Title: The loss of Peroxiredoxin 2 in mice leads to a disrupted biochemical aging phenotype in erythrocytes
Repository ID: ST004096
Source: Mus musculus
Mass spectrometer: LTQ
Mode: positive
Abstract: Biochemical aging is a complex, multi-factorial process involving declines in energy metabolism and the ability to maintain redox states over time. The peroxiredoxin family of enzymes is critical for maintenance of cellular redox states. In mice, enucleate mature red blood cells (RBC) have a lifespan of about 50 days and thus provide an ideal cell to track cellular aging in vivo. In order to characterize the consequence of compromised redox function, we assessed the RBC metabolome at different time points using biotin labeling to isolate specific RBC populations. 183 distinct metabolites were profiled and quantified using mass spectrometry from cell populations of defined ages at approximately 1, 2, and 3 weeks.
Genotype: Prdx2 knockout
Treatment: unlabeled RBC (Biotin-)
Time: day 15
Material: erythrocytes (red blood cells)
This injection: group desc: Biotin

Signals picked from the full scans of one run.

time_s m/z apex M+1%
286 777.8 1.2e5 -
286 844.7 1.1e5 -
286 946.6 7.6e4 -
286 627.1 7.3e4 -
286 638.3 3.4e5 34
286 883.7 1.7e5 -
286 793.2 1.7e5 31
286 628.0 1.1e5 -
286 640.3 1.0e5 -
286 528.0 1.0e5 44
286 924.5 8.7e4 -
286 634.8 8.3e4 -
286 983.1 7.7e4 -
286 825.8 7.7e4 -
287 647.2 4.8e5 34
287 804.3 2.2e5 44
287 652.4 2.1e5 23
287 873.8 1.9e5 -
287 643.6 1.8e5 44
287 984.7 1.2e5 -
287 542.3 1.1e5 -
287 845.1 1.1e5 -
287 535.8 7.8e4 31
287 932.4 7.6e4 -
287 822.9 4.9e5 -
287 655.9 4.2e5 -
287 549.5 1.6e5 -
287 890.0 1.4e5 -
287 805.8 1.3e5 54
287 554.1 9.4e4 -
287 158.2 8.8e4 -
287 878.8 8.6e4 -
287 970.7 7.8e4 -
287 977.0 6.6e5 29
287 919.6 4.4e5 59
287 664.7 4.3e5 56
287 564.3 2.5e5 -
287 557.0 2.3e5 -
287 826.5 2.2e5 67
287 838.8 1.9e5 47
